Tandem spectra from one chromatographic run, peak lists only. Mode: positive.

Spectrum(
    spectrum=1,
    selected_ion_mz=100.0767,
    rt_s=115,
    ions=[(100.076,999),(83.049,188),(84.053,162),(80.941,140)]
)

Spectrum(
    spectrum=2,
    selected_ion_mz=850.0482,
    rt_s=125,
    ions=[(808.004,999),(809.004,421),(850.045,213),(299.926,176),(520.797,127),(220.972,103),(713.892,92),(460.003,90),(691.137,88),(175.983,86)]
)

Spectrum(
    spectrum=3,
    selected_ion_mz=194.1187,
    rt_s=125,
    ions=[(194.119,999),(84.962,654),(130.966,416),(164.987,316),(135.045,243),(149.019,183),(182.956,133),(166.988,125),(176.989,120),(100.989,118)]
)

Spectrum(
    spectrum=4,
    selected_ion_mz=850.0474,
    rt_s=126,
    ions=[(807.996,999),(850.048,217),(809.008,140),(319.932,73),(808.094,72),(188.894,52),(580.439,51),(602.008,48),(227.930,47),(675.975,46)]
)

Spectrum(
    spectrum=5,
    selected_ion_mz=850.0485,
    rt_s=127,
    ions=[(808.003,999),(808.995,205),(850.046,124),(154.998,88),(810.035,83),(483.943,72),(513.961,66),(173.990,63),(319.927,56),(237.943,55)]
)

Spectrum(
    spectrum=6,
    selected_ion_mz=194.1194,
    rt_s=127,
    ions=[(84.961,999),(130.967,514),(194.118,498),(148.980,388),(164.985,291),(131.002,217),(100.993,213),(151.953,213),(129.979,207),(174.996,204)]
)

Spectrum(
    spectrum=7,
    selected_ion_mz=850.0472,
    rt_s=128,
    ions=[(808.001,999),(675.979,197),(850.039,160),(808.999,95),(684.726,86),(679.334,80),(234.969,74),(359.947,69),(393.760,61),(503.919,60)]
)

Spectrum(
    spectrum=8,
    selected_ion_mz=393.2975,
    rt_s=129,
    ions=[(393.295,999),(334.979,203),(308.973,192),(305.064,188),(348.651,188),(244.872,165),(245.984,154),(164.983,150),(272.049,143),(112.993,139)]
)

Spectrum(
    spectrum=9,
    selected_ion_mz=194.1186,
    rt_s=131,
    ions=[(84.961,999),(194.116,569),(135.048,406),(174.990,303),(164.987,290),(130.965,276),(100.992,216),(148.978,213),(116.967,193),(164.949,193)]
)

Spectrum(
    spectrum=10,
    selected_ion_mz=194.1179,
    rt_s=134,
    ions=[(194.120,999),(84.959,655),(135.046,538),(177.015,445),(166.985,287),(146.999,283),(164.980,275),(146.976,256),(130.966,236),(183.020,221)]
)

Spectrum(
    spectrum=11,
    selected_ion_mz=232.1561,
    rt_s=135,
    ions=[(232.154,999),(85.031,457),(173.086,344),(183.018,153),(210.146,117),(177.046,105),(85.066,103),(154.049,96),(192.961,91),(167.004,86)]
)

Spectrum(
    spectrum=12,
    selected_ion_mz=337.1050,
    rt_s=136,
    ions=[(337.108,999),(262.996,225),(301.899,188),(261.069,179),(254.914,174),(284.042,174),(288.941,160),(143.087,156),(146.968,151),(256.858,151)]
)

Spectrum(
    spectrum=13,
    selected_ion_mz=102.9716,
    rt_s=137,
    ions=[(84.961,999),(88.024,109),(97.029,76)]
)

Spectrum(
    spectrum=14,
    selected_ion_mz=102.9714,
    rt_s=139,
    ions=[(84.962,999),(88.021,112),(97.030,91),(102.969,61)]
)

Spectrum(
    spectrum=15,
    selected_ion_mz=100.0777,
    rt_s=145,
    ions=[(100.077,999),(80.993,174)]
)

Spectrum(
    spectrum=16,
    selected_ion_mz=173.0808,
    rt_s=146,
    ions=[(84.961,999),(143.998,387),(125.991,144),(125.965,142),(162.006,132),(147.000,122),(84.937,120),(112.042,101),(151.018,101),(85.031,94)]
)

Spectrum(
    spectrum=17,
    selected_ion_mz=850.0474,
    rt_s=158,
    ions=[(807.997,999),(809.007,161),(850.049,120),(675.976,105),(226.935,87),(249.061,78),(218.007,73),(245.939,72),(192.946,64),(662.159,64)]
)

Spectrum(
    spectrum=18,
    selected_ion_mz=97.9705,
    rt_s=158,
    ions=[(84.958,999),(80.931,589)]
)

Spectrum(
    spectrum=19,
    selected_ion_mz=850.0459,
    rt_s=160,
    ions=[(807.998,999),(809.010,303),(850.055,254),(451.954,150),(216.951,95),(228.909,87),(245.940,85),(185.949,74),(784.649,71),(248.928,63)]
)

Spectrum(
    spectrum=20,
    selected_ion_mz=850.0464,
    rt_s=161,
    ions=[(807.998,999),(809.001,261),(850.037,226),(693.989,123),(543.961,104),(319.936,96),(563.970,90),(165.943,88),(163.985,80),(506.457,79)]
)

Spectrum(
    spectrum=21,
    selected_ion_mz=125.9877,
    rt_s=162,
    ions=[(84.961,999),(102.973,149),(80.995,63),(99.002,50)]
)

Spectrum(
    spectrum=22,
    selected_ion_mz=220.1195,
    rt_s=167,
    ions=[(220.117,999),(90.056,330),(131.002,312),(193.002,289),(140.001,202),(111.969,197),(142.088,192),(125.078,170),(135.049,170),(203.108,170)]
)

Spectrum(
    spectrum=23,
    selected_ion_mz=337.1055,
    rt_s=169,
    ions=[(337.104,999),(116.931,108),(247.962,105),(184.989,99),(187.020,96),(248.904,96),(321.280,96),(247.013,90),(256.896,90),(168.943,84)]
)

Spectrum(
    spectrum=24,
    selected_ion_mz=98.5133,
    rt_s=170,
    ions=[(96.010,999),(87.005,970),(86.008,521),(78.001,463),(90.951,463),(83.001,318)]
)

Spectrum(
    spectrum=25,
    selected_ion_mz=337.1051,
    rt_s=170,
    ions=[(337.106,999),(131.005,265),(181.084,247),(132.988,173),(190.017,173),(299.936,155),(320.233,125),(335.091,125),(242.923,107),(267.873,100)]
)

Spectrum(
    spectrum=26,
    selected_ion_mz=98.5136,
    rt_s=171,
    ions=[(96.010,999),(87.005,669),(97.010,426),(83.000,313),(80.986,113)]
)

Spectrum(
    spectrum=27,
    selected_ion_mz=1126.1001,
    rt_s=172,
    ions=[(205.098,999),(188.072,799),(922.006,390),(146.060,180),(206.101,122),(189.075,84),(923.011,60),(677.980,45)]
)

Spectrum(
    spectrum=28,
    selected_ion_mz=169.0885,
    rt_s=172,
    ions=[(115.056,999),(116.047,699),(135.048,657),(84.961,614),(145.996,585),(125.990,571),(94.966,557),(97.992,471),(127.999,471),(151.952,471)]
)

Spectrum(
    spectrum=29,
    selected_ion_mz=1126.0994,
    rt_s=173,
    ions=[(205.099,999),(188.071,835),(922.009,277),(206.102,139),(189.074,115),(146.059,93),(923.012,62),(790.015,45)]
)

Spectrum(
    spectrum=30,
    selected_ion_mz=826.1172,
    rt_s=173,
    ions=[(622.029,999),(188.072,403),(205.099,248),(623.036,164),(170.061,96),(243.946,54),(146.057,45),(159.089,45)]
)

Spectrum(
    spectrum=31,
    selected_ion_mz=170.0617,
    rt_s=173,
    ions=[(170.061,999),(109.064,195),(84.960,163),(128.947,136),(143.999,96),(115.072,87),(117.967,82),(125.987,82),(88.016,79),(142.065,74)]
)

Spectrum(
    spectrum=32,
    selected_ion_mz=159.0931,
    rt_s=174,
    ions=[(159.092,999),(132.083,398),(130.069,112),(141.962,95),(106.994,91),(97.970,90),(125.010,67),(128.949,56),(78.998,49),(117.936,49)]
)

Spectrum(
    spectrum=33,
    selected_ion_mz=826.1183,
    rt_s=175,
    ions=[(622.031,999),(205.097,176),(188.070,162),(623.033,122),(540.010,84)]
)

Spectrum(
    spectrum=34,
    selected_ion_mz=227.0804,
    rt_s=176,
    ions=[(227.081,999),(163.944,487),(145.931,260),(181.950,195),(166.976,177),(146.966,159),(211.099,155),(204.965,151),(186.953,144),(184.947,133)]
)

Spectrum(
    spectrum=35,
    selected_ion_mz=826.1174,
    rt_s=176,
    ions=[(622.030,999),(188.074,340),(205.098,299),(623.032,199),(146.060,175),(331.957,64),(132.081,54),(184.085,52),(539.994,49),(577.979,46)]
)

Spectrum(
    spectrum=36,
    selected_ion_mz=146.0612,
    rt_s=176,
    ions=[(146.060,999),(118.066,680),(122.025,177),(121.970,97),(84.962,87),(131.963,73),(98.999,70),(106.008,55),(128.953,51),(118.946,45)]
)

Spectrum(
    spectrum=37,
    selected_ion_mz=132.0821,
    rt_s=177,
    ions=[(132.083,999),(117.058,416),(84.961,365),(104.009,288),(93.024,146),(99.025,139),(112.027,139),(86.103,135),(120.025,135),(130.073,135)]
)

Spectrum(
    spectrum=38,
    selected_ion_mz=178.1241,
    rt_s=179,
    ions=[(178.123,999),(131.001,580),(119.049,435),(149.017,208),(167.024,150),(132.010,119),(110.997,104),(134.965,94),(171.946,92),(88.013,87)]
)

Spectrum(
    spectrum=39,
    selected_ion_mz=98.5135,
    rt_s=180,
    ions=[(87.005,999),(96.011,357),(78.003,249),(95.013,176),(97.011,172),(86.015,163)]
)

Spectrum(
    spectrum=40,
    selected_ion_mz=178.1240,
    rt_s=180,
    ions=[(178.124,999),(131.001,320),(149.015,163),(84.962,138),(150.014,129),(119.050,91),(167.022,91),(132.005,90),(155.056,88),(97.971,86)]
)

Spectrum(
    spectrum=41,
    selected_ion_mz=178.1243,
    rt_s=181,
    ions=[(178.125,999),(119.051,166),(128.952,163),(149.013,143),(131.003,130),(126.035,113),(132.031,108),(117.934,100),(145.051,100),(150.012,98)]
)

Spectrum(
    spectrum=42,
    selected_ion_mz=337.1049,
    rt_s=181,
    ions=[(337.104,999),(233.038,147),(244.931,125),(252.981,122),(232.977,111),(267.013,102),(289.942,102),(335.198,102),(253.922,100),(150.012,97)]
)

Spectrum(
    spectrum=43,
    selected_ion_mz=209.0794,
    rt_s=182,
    ions=[(209.080,999),(131.002,191),(144.004,173),(117.060,101),(185.018,92),(105.068,90),(193.127,90),(125.986,87),(149.020,85),(126.982,83)]
)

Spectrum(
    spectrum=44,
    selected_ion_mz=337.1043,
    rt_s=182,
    ions=[(337.103,999),(131.002,142),(214.990,121),(177.053,105),(217.857,103),(320.989,97),(270.042,92),(144.907,87),(178.983,87),(196.933,87)]
)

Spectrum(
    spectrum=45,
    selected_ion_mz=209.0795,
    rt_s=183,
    ions=[(209.079,999),(84.960,260),(184.990,157),(190.047,152),(122.070,105),(191.073,105),(156.996,103),(194.986,98),(125.988,95),(131.029,93)]
)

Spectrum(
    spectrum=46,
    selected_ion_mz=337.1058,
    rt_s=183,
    ions=[(337.107,999),(278.871,132),(123.077,124),(87.080,121),(168.932,116),(248.080,110),(210.041,108),(267.911,105),(278.973,105),(296.040,102)]
)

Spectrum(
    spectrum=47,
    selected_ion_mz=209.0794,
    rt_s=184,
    ions=[(209.078,999),(125.990,205),(167.040,134),(167.917,134),(190.943,134),(157.100,131),(113.093,120),(194.988,120),(144.020,99),(163.081,96)]
)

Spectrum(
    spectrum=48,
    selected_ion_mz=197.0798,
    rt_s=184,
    ions=[(197.079,999),(123.044,173),(157.011,147),(153.049,144),(164.998,139),(164.053,127),(131.922,116),(106.076,110),(138.100,102),(144.981,102)]
)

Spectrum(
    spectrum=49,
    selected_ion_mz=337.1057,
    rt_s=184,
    ions=[(337.109,999),(197.078,194),(224.914,190),(132.913,178),(314.029,161),(86.097,157),(175.076,153),(208.964,153),(171.082,149),(210.965,140)]
)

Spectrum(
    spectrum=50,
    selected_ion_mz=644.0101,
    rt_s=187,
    ions=[(644.010,999),(424.519,171),(556.949,152),(640.996,142),(344.794,139),(536.909,134),(171.222,112),(549.006,107),(286.135,104),(483.963,102)]
)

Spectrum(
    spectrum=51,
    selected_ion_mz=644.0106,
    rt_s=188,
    ions=[(644.009,999),(261.141,234),(335.011,215),(381.019,150),(463.859,146),(578.967,143),(402.004,140),(228.912,130),(339.228,130),(372.939,130)]
)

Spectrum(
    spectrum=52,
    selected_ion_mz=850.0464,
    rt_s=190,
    ions=[(807.995,999),(850.050,290),(809.000,231),(675.980,167),(175.989,155),(245.940,131),(695.490,127),(228.910,121),(510.888,110),(545.982,104)]
)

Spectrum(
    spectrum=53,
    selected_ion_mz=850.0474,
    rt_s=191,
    ions=[(807.998,999),(850.053,300),(808.998,244),(431.941,111),(247.808,110),(227.935,104),(611.810,104),(675.987,101),(129.965,95),(170.020,95)]
)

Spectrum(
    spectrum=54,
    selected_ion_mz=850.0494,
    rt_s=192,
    ions=[(808.000,999),(808.996,226),(850.055,175),(694.873,85),(810.004,74),(436.937,71),(705.828,70),(214.985,63),(635.089,62),(180.933,59)]
)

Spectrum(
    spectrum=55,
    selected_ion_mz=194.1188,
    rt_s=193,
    ions=[(194.119,999),(135.044,300),(169.962,229),(151.952,142),(107.964,118),(160.048,101),(176.058,95),(171.958,93),(138.069,83),(175.951,79)]
)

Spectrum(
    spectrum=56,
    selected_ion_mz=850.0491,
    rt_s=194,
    ions=[(808.002,999),(850.049,292),(809.003,222),(227.926,84),(359.937,83),(693.994,81),(676.006,68),(635.918,60),(289.940,55),(319.938,49)]
)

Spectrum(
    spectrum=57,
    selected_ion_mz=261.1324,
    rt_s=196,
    ions=[(261.133,999),(131.003,102),(191.018,91),(171.997,85),(132.088,81),(221.029,76),(119.089,72),(187.027,68),(237.027,68),(224.045,66)]
)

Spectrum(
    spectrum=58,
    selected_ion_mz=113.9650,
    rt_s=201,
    ions=[(113.964,999),(97.065,430),(90.949,401),(90.002,138),(92.025,135),(91.005,125),(98.978,125),(104.946,122),(102.005,118),(86.995,108)]
)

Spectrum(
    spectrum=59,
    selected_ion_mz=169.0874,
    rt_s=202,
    ions=[(109.064,999),(169.088,750),(149.013,235),(157.029,204),(148.015,173),(98.988,159),(136.058,149),(141.091,145),(111.049,135),(141.985,128)]
)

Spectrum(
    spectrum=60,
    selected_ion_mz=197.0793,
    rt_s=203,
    ions=[(197.080,999),(123.043,264),(83.013,121),(137.100,99),(156.965,80),(144.045,70),(142.996,62),(132.013,57),(141.049,51),(109.105,49)]
)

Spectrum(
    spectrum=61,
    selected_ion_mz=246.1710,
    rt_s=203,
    ions=[(246.172,999),(85.031,431),(117.864,199),(187.093,195),(168.076,174),(101.004,159),(221.080,152),(169.088,148),(128.080,141),(173.099,141)]
)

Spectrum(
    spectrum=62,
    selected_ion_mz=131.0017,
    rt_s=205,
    ions=[(113.966,999),(120.028,987),(104.010,895),(112.028,723),(98.015,539),(106.023,528),(84.962,459),(93.019,425),(122.019,425),(89.942,413)]
)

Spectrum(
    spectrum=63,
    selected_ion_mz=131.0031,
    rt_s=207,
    ions=[(131.003,999),(79.000,706),(112.031,659),(86.098,599),(109.019,506),(84.962,400),(121.036,366),(113.967,353),(88.008,320),(124.962,306)]
)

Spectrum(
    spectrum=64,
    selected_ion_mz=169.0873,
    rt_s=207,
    ions=[(109.068,999),(123.080,564),(81.071,472),(169.088,365),(116.967,212),(151.075,149),(79.061,130),(145.002,120),(99.985,117),(100.993,114)]
)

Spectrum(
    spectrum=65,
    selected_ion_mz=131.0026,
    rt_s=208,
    ions=[(84.961,999),(131.001,939),(106.028,663),(86.102,574),(92.018,534),(122.020,504),(75.012,475),(90.995,445),(103.949,405),(94.013,376)]
)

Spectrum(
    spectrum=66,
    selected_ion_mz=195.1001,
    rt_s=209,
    ions=[(195.100,999),(109.960,111),(171.958,99),(135.048,92),(150.992,70),(132.048,67),(102.989,63),(155.043,63),(134.924,60),(153.051,58)]
)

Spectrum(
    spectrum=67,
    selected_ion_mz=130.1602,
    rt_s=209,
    ions=[(130.161,999),(127.005,125),(103.999,99),(84.963,92),(100.998,72),(112.979,69),(113.060,69),(88.957,54),(102.898,49),(119.003,47)]
)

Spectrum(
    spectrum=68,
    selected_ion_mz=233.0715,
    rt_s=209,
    ions=[(233.070,999),(205.075,415),(223.087,364),(129.025,186),(149.012,137),(114.960,101),(161.969,94),(99.045,90),(151.984,83),(206.075,81)]
)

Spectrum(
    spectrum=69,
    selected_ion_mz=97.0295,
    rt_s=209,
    ions=[(87.005,999)]
)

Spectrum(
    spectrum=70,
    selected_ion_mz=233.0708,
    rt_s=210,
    ions=[(233.070,999),(205.080,742),(147.032,230),(223.086,167),(131.005,164),(173.993,129),(150.935,120),(215.122,115),(187.076,110),(217.880,110)]
)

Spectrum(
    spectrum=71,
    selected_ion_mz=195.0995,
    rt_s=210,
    ions=[(195.099,999),(109.960,220),(153.948,147),(171.960,104),(123.045,83),(108.963,79),(135.045,78),(142.048,67),(155.027,60),(184.098,58)]
)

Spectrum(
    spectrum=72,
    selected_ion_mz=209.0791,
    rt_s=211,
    ions=[(209.081,999),(131.003,189),(134.032,107),(126.997,98),(147.011,98),(143.996,91),(187.961,86),(189.021,86),(163.028,84),(176.983,84)]
)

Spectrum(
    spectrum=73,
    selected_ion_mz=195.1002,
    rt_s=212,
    ions=[(195.099,999),(109.960,311),(135.045,180),(171.958,180),(153.951,164),(81.071,70),(152.015,69),(107.053,61),(182.079,58),(141.028,54)]
)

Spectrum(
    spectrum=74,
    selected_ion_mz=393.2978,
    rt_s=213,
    ions=[(393.300,999),(349.006,272),(310.004,209),(191.065,205),(295.007,205),(286.921,180),(322.182,180),(238.927,176),(246.990,171),(266.967,159)]
)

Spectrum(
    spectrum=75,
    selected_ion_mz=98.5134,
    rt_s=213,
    ions=[(87.005,999),(96.010,508),(83.089,245),(88.005,175),(77.987,48)]
)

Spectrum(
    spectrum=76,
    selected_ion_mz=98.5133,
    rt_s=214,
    ions=[(96.012,999),(87.005,423),(80.931,261)]
)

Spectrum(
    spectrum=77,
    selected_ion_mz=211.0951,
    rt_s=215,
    ions=[(211.096,999),(123.043,657),(84.962,269),(97.991,189),(110.976,182),(129.985,164),(166.113,147),(175.079,143),(166.953,140),(168.963,129)]
)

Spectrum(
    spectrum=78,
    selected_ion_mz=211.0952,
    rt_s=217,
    ions=[(211.095,999),(123.042,200),(169.073,147),(142.016,133),(169.022,133),(195.107,133),(152.999,127),(181.078,127),(191.943,124),(109.068,121)]
)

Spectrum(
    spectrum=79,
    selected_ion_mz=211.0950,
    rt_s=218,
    ions=[(123.043,999),(84.962,552),(211.095,411),(168.978,227),(200.101,209),(138.070,170),(124.048,155),(158.972,155),(173.083,144),(140.043,133)]
)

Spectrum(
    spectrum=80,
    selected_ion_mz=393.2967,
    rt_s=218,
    ions=[(393.300,999),(291.999,168),(86.099,155),(169.015,152),(338.822,152),(303.115,142),(360.007,142),(131.003,133),(308.001,133),(294.966,126)]
)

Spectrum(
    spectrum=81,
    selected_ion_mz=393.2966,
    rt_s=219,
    ions=[(365.962,999),(193.079,940),(360.009,940),(387.137,940),(281.179,901),(127.010,862),(347.007,822),(287.112,803),(184.958,783),(251.009,783)]
)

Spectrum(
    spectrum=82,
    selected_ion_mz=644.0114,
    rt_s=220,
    ions=[(644.013,999),(572.275,287),(332.999,233),(272.130,215),(337.833,197),(395.834,193),(199.044,188),(361.859,188),(338.109,170),(435.865,170)]
)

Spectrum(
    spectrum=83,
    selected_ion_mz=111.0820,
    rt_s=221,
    ions=[(87.006,999),(96.010,477),(78.001,346),(97.012,194),(99.014,114),(93.020,104),(111.084,96),(88.023,61),(83.000,54),(106.029,51)]
)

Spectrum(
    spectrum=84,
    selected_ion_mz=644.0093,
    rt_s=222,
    ions=[(644.017,999),(529.926,245),(488.951,240),(216.880,216),(395.366,207),(526.506,202),(227.058,192),(480.398,192),(544.912,187),(642.214,187)]
)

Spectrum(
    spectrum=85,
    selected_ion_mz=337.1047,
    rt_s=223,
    ions=[(337.107,999),(171.042,175),(323.989,172),(171.963,165),(282.018,158),(292.981,155),(198.959,148),(168.977,134),(251.005,134),(113.062,127)]
)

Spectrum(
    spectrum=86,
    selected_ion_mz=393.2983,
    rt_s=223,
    ions=[(393.301,999),(350.960,221),(287.095,190),(132.000,170),(149.974,147),(187.975,143),(199.868,143),(355.884,143),(345.055,139),(223.087,128)]
)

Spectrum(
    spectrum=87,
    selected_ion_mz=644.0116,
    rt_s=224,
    ions=[(644.007,999),(124.089,231),(607.280,218),(140.013,175),(505.288,175),(510.367,175),(319.982,170),(577.437,166),(241.072,161),(587.958,161)]
)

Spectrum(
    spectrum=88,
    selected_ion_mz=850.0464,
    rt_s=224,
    ions=[(807.998,999),(809.007,317),(850.049,209),(359.955,113),(175.994,101),(675.981,98),(503.903,90),(279.943,83),(245.945,76),(230.928,73)]
)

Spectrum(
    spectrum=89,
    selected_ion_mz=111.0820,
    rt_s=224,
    ions=[(87.006,999),(111.081,366),(96.010,297),(99.018,210),(97.008,200),(106.017,109),(88.006,107),(105.015,105),(98.009,97),(78.003,91)]
)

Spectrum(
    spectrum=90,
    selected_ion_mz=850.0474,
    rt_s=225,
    ions=[(807.999,999),(850.043,290),(809.005,224),(248.919,116),(250.915,103),(581.036,81),(431.938,75),(527.088,75),(243.946,74),(266.935,68)]
)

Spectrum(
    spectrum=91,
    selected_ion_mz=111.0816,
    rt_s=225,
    ions=[(87.005,999),(111.082,899),(96.012,885),(93.023,409),(99.013,382),(77.999,351),(88.007,165),(88.029,110),(97.028,110),(75.014,103)]
)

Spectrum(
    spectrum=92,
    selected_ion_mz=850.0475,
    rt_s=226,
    ions=[(808.006,999),(808.996,316),(850.044,316),(317.936,102),(228.909,75),(675.982,74),(609.031,69),(192.922,61),(679.914,60),(473.951,59)]
)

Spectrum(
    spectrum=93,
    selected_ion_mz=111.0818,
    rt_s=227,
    ions=[(87.007,999),(96.011,609),(78.000,402),(82.997,304),(111.082,285),(99.015,224),(93.019,118),(97.010,102),(89.002,85),(105.021,73)]
)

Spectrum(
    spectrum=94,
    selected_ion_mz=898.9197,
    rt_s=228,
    ions=[(898.912,999),(217.083,512),(445.240,288),(616.856,288),(300.118,232),(283.096,216),(771.881,180),(128.079,176),(192.117,176),(307.099,172)]
)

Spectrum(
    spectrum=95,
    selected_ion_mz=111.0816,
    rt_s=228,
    ions=[(87.004,999),(96.011,830),(99.015,586),(111.083,471),(97.007,252),(88.006,151),(77.998,147),(90.019,137),(79.000,127),(83.027,122)]
)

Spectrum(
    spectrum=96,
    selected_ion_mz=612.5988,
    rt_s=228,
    ions=[(612.605,999),(374.131,235),(587.245,219),(263.948,206),(159.113,194),(458.898,190),(247.937,186),(442.477,186),(559.780,169),(341.109,165)]
)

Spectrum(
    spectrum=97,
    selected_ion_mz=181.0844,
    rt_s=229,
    ions=[(181.084,999),(141.959,570),(97.971,367),(113.967,255),(131.976,252),(159.971,201),(123.050,174),(139.927,174),(141.921,168),(107.072,130)]
)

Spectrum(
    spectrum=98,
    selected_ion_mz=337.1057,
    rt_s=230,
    ions=[(337.106,999),(231.049,110),(123.082,104),(154.202,104),(161.143,104),(297.286,104),(167.993,99),(318.927,99),(230.023,95),(165.084,90)]
)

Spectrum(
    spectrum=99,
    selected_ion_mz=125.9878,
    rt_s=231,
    ions=[(84.961,999),(102.973,198),(115.942,154),(93.022,122),(93.035,103),(113.029,95),(98.902,93),(120.981,80),(107.086,76),(116.000,76)]
)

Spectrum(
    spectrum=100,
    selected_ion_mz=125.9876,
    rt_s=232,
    ions=[(84.961,999),(93.022,79),(111.038,77),(110.995,73),(83.008,72),(88.024,70),(115.944,70),(116.974,70),(121.003,68),(100.015,65)]
)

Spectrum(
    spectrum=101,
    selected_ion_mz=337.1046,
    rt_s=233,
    ions=[(337.105,999),(157.022,135),(183.028,124),(129.105,116),(194.907,111),(177.955,108),(203.009,98),(262.918,98),(279.094,98),(176.146,95)]
)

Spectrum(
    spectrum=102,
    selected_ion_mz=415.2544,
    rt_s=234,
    ions=[(133.085,999),(415.257,582),(147.046,235),(312.996,210),(89.061,206),(265.164,206),(285.011,206),(177.115,202),(413.231,202),(134.093,186)]
)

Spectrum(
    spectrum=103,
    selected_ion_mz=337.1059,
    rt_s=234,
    ions=[(337.102,999),(131.001,292),(245.080,213),(211.992,205),(283.061,186),(315.016,162),(292.065,154),(165.088,146),(229.060,146),(191.936,138)]
)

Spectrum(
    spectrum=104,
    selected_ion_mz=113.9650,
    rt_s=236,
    ions=[(91.003,999),(100.008,480),(92.001,377),(113.965,306),(101.007,287),(86.997,109),(104.018,89),(82.019,71),(90.950,67),(94.003,67)]
)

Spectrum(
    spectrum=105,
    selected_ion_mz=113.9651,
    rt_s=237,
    ions=[(113.965,999),(95.086,263),(90.950,192),(101.005,192),(92.001,162),(91.002,138),(109.013,132),(108.963,122),(86.058,84),(93.001,61)]
)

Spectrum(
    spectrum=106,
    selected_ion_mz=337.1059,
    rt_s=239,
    ions=[(337.106,999),(231.032,187),(256.964,133),(217.127,124),(307.121,118),(191.002,115),(237.137,115),(155.978,112),(149.098,109),(268.030,109)]
)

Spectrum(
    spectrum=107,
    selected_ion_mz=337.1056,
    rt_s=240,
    ions=[(337.104,999),(238.077,122),(184.988,106),(131.005,97),(285.002,84),(113.138,82),(252.978,77),(310.093,77),(172.025,74),(84.963,70)]
)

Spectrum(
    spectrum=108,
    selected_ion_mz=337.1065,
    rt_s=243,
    ions=[(337.107,999),(247.042,143),(297.979,128),(321.994,102),(207.891,92),(247.087,92),(231.052,90),(295.030,90),(276.875,82),(332.964,82)]
)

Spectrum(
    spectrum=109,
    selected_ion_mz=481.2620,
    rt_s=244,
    ions=[(481.258,999),(131.000,216),(384.916,200),(384.026,196),(338.836,179),(421.078,175),(342.016,167),(291.966,163),(433.076,163),(166.086,159)]
)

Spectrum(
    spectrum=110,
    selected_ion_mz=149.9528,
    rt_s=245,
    ions=[(105.965,999),(149.955,340),(131.932,172),(88.019,143),(109.030,139),(128.045,135),(104.008,117),(107.959,106),(127.987,106),(131.960,95)]
)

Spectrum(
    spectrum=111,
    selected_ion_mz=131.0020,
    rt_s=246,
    ions=[(87.006,999),(82.995,505),(85.009,505),(84.017,494),(86.099,494),(99.013,494),(105.015,494),(84.993,483),(79.998,460),(97.009,460)]
)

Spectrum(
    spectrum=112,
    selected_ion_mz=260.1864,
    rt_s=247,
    ions=[(260.188,999),(85.030,960),(223.052,343),(149.013,299),(166.981,290),(131.002,242),(201.111,182),(169.090,124),(132.007,122),(159.067,117)]
)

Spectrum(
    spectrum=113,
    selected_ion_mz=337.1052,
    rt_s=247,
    ions=[(337.105,999),(131.002,225),(335.240,222),(150.094,177),(135.926,150),(235.969,150),(109.031,143),(292.124,136),(121.101,130),(149.065,123)]
)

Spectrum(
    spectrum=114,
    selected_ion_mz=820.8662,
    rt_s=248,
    ions=[(820.863,999),(129.069,276),(559.949,228),(748.226,223),(232.132,219),(127.051,215),(118.087,206),(210.918,206),(334.116,197),(668.901,197)]
)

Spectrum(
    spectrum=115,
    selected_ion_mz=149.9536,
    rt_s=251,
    ions=[(105.964,999),(132.003,353),(133.014,267),(129.063,188),(112.028,161),(146.954,154),(146.998,139),(105.034,135),(139.992,135),(125.058,131)]
)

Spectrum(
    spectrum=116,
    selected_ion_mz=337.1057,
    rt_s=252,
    ions=[(337.103,999),(167.968,243),(324.124,212),(181.085,170),(303.899,170),(248.921,162),(262.979,158),(269.968,158),(334.064,150),(299.089,147)]
)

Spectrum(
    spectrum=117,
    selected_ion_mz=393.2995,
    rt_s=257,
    ions=[(393.295,999),(205.016,143),(313.001,127),(355.830,127),(253.072,119),(256.066,116),(260.993,116),(265.088,116),(267.931,116),(153.022,111)]
)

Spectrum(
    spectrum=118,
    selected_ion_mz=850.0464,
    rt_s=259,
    ions=[(808.000,999),(850.050,331),(808.993,251),(675.978,127),(810.015,102),(583.959,100),(101.035,91),(212.914,91),(210.920,90),(549.802,88)]
)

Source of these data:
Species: Mus musculus
Acquired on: maXis 4G
Preparation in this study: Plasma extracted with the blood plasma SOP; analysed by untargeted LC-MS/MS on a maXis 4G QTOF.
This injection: group: germ-free mouse
Title: Nobel twin study blood plasma
MassIVE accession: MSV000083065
